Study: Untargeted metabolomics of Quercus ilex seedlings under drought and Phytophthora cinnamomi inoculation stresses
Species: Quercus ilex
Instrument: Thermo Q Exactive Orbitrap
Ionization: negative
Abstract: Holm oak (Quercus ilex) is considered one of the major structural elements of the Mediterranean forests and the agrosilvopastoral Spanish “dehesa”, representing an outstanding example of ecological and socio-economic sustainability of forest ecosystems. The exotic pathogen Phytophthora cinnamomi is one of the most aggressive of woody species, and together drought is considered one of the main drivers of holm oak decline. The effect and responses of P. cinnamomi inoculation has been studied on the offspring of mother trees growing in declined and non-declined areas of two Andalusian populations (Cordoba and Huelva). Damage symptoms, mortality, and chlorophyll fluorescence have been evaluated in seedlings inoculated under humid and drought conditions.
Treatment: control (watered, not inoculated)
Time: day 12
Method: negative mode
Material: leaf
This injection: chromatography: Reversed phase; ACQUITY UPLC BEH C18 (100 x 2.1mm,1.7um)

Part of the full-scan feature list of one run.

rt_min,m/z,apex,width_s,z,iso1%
0.43,228.9634,3.0e6,2,-,-
0.43,227.9662,2.7e6,2,-,-
0.46,78.9587,4.1e6,3,-,-
0.46,148.0615,6.2e5,3,-,-
0.47,253.0563,5.0e6,4,-,-
0.47,305.0646,4.1e6,6,-,-
0.48,259.0221,5.2e6,4,-,-
0.48,355.0869,5.1e6,3,-,-
0.48,116.9284,4.8e6,5,-,-
0.48,337.0432,3.9e6,3,-,-
0.48,97.9593,2.2e6,4,-,-
0.48,176.0564,2.2e6,3,-,-
0.48,367.0531,1.4e6,3,-,-
0.49,134.8945,4.9e6,4,-,-
0.49,197.0663,4.4e6,3,-,-
0.49,99.0086,3.8e6,9,-,-
0.49,235.0456,3.7e6,4,-,-
0.49,136.0331,3.7e6,2,-,-
0.49,325.1136,3.3e6,3,-,-
0.49,409.0778,3.0e6,4,-,-
0.49,98.9642,2.8e6,4,-,-
0.49,251.0407,2.5e6,2,-,-
0.49,118.9984,2.0e6,6,-,-
0.49,415.1089,1.9e6,4,-,-
0.49,475.1304,1.7e6,3,-,-
0.49,136.8916,1.5e6,5,-,-
0.49,255.0721,1.0e6,3,-,-
0.51,297.0823,2.6e6,3,-,-
0.51,399.1139,2.5e6,3,-,-
0.51,335.1153,2.1e6,4,-,-
0.51,347.0774,1.8e6,4,-,-
0.51,455.1224,1.6e6,4,-,-
0.51,140.9861,1.5e6,4,-,-
0.51,73.0294,1.3e6,6,-,-
0.52,364.0922,5.0e6,5,-,-
0.52,211.0820,4.5e6,4,-,-
0.52,513.1452,4.5e6,4,1,27
0.52,505.1775,4.3e6,3,-,-
0.52,232.0457,4.2e6,3,-,-
0.52,295.0667,3.7e6,2,-,-
0.52,481.0962,3.4e6,4,-,-
0.52,339.0923,3.0e6,2,-,-
0.52,91.4607,2.7e6,3,-,-
0.52,348.0980,2.6e6,3,-,-
0.52,605.1930,2.3e6,2,-,-
0.52,483.0670,2.3e6,2,-,-
0.52,360.0335,2.3e6,4,-,-
0.52,331.0669,2.1e6,3,-,-
0.52,353.0722,1.9e6,2,-,-
0.52,473.1511,1.8e6,3,-,-
0.52,189.8127,1.7e6,4,-,-
0.52,263.0406,1.7e6,3,-,-
0.52,219.0144,1.5e6,7,-,-
0.52,145.0140,1.3e6,5,-,-
0.52,259.0567,1.2e6,3,-,-
0.52,407.0998,1.2e6,4,-,-
0.52,409.0647,1.0e6,4,-,-
0.52,467.1178,8.9e5,4,-,-
0.52,523.1298,5.9e5,3,-,-
0.53,783.0677,3.5e6,3,1,28
0.53,75.0086,3.5e6,6,-,-
0.53,159.0297,2.7e6,23,-,-
0.53,175.0246,2.6e6,6,-,-
0.53,117.0192,2.2e6,6,-,-
0.53,188.0561,2.1e6,4,-,-
0.53,395.0855,1.8e6,4,-,-
0.53,189.0404,1.7e6,4,-,-
0.53,579.0291,1.7e6,4,-,-
0.53,72.9929,1.6e6,7,-,-
0.53,363.1103,1.6e6,3,-,-
0.53,643.1725,1.6e6,3,-,-
0.53,161.0090,1.6e6,3,-,-
0.53,451.0746,1.5e6,4,-,-
0.53,162.0195,8.7e5,8,-,-
0.53,160.0614,8.3e5,4,-,-
0.54,647.2032,4.9e6,3,1,28
0.54,390.0725,3.5e6,5,-,-
0.54,170.9933,3.4e6,4,-,-
0.54,303.0024,2.6e6,4,-,-
0.54,403.0330,2.0e6,3,-,-
0.54,436.0302,1.9e6,4,-,-
0.54,141.0192,1.6e6,12,-,-
0.54,228.9806,1.6e6,4,-,-
0.54,144.9233,1.6e6,66,-,-
0.54,123.0086,1.5e6,26,-,-
0.54,192.3113,1.4e6,4,-,-
0.54,360.0235,1.4e6,4,-,-
0.54,645.1874,1.3e6,3,-,-
0.54,497.1298,1.1e6,3,-,-
0.54,139.0035,1.0e6,11,-,-
0.54,239.0592,6.8e5,3,-,-
0.54,441.0342,6.5e5,3,-,-
0.55,194.9367,4.7e6,7,-,-
0.55,448.0311,4.5e6,4,1,30
0.55,349.0441,3.8e6,3,-,-
0.55,405.1008,3.6e6,4,1,26
0.55,311.0051,3.3e6,4,-,-
0.55,224.9260,2.5e6,4,-,-
0.55,419.0485,2.5e6,5,-,-
0.55,194.9272,2.4e6,3,-,-
0.55,112.9810,2.1e6,3,-,-
0.55,216.0510,1.9e6,3,-,-
0.55,277.0536,1.8e6,12,-,-
0.55,238.9936,1.3e6,4,-,-
0.55,745.1728,1.3e6,3,-,-
0.55,222.9777,1.3e6,4,-,-
0.55,230.9819,1.2e6,5,-,-
0.55,197.8947,6.2e5,4,-,-
0.55,163.0496,4.9e5,4,-,-
0.56,196.8947,5.1e6,5,-,-
0.56,230.9908,5.0e6,7,-,-
0.56,347.0591,3.9e6,4,1,16
0.56,435.9943,1.5e6,3,-,-
0.56,216.9091,1.3e6,3,-,-
0.56,216.9187,1.2e6,10,-,-
0.56,447.9946,9.0e5,3,-,-
0.56,405.0646,7.4e5,3,-,-
0.56,233.9394,5.1e5,6,-,-
0.58,389.9894,2.9e6,4,1,20
0.58,377.9888,1.6e6,5,-,-
0.58,259.0433,1.6e6,7,-,-
0.58,311.0147,1.5e6,4,-,-
0.58,310.9688,1.4e6,5,-,-
0.58,335.9783,8.2e5,10,-,-
0.59,291.0529,4.5e6,5,1,12
0.59,274.0251,4.4e6,6,-,-
0.59,321.0631,3.9e6,5,-,-
0.59,232.9392,3.4e6,6,-,-
0.59,252.9633,2.1e6,6,-,-
0.59,333.0268,1.6e6,6,-,-
0.59,247.0217,1.5e6,12,-,-
0.59,379.0678,1.3e6,4,-,-
0.59,351.0735,1.2e6,4,-,-
0.59,320.0666,1.1e6,6,-,-
0.59,290.0564,1.0e6,6,-,-
0.59,347.0427,7.9e5,4,-,-
0.59,126.9491,6.1e5,6,-,-
0.59,347.9786,6.0e5,5,-,-
0.59,307.0432,5.6e5,5,-,-
0.60,289.0171,3.7e6,5,-,-
0.60,419.0603,1.7e6,6,1,14
0.60,347.0228,1.6e6,5,-,-
0.60,389.9530,1.5e6,5,-,-
0.60,319.9469,1.2e6,3,-,-
0.60,377.9523,1.1e6,5,-,-
0.60,487.1302,9.4e5,7,-,-
0.60,292.9234,7.0e5,44,-,-
0.60,455.1038,5.7e5,7,-,-
0.62,252.9729,3.1e6,6,-,-
0.62,173.0453,2.5e6,10,-,-
0.62,175.0610,2.4e6,10,-,-
0.62,201.0014,1.4e6,5,-,-
0.62,231.9308,1.2e6,5,-,-
0.62,283.9024,8.3e5,5,-,-
0.62,350.9496,6.5e5,5,-,-
0.62,381.8794,5.3e5,4,-,-
0.63,210.9623,3.7e6,11,-,-
0.63,113.5548,5.9e5,3,-,-
0.63,271.0224,5.6e5,6,-,-
0.65,281.0876,4.7e6,6,1,14
0.65,134.0471,1.7e6,6,-,-
0.65,323.0979,9.9e5,5,-,-
0.65,112.4191,5.8e5,6,-,-
0.65,381.1034,5.4e5,14,-,-
0.66,327.1294,6.6e5,7,-,-
0.66,373.1347,6.1e5,6,-,-
0.66,269.0877,5.6e5,6,-,-
0.67,128.0352,2.6e6,3,-,-
0.67,331.0668,1.3e6,11,-,-
0.67,631.0572,6.9e5,6,1,29
0.69,411.1119,6.6e5,7,-,-
0.70,181.0176,8.4e5,8,-,-
0.71,395.0959,4.4e6,6,1,14
0.71,100.9335,3.3e6,166,-,-
0.71,128.0352,2.7e6,8,-,-
0.71,261.0377,1.2e6,13,-,-
0.71,479.0467,7.3e5,13,-,-
0.71,333.0954,7.2e5,6,-,-
0.73,605.1931,2.0e6,6,1,27
0.73,188.0564,8.7e5,14,-,-
0.73,197.0221,5.8e5,17,-,-
0.74,304.0784,2.5e6,6,1,15
0.74,142.9749,1.9e6,14,-,-
0.74,337.0775,1.7e6,6,1,13
0.74,402.0557,6.1e5,6,-,-
0.75,78.9590,5.2e6,4,-,-
0.75,111.0087,4.3e6,6,-,-
0.75,167.0209,6.5e5,8,-,-
0.75,162.9028,5.8e5,8,-,-
0.77,313.1138,2.9e6,12,1,14
0.77,259.0222,1.6e6,16,-,-
0.77,365.0848,7.7e5,11,-,-
0.77,267.1085,6.5e5,10,-,-
0.77,239.0594,6.3e5,11,-,-
0.79,172.0614,1.9e6,19,-,-
0.83,259.0070,1.0e6,11,-,-
0.83,213.0014,7.2e5,10,-,-
0.85,289.9366,4.6e6,13,-,-
0.85,115.0035,3.2e6,10,1,5
0.85,310.9783,2.5e6,14,1,9
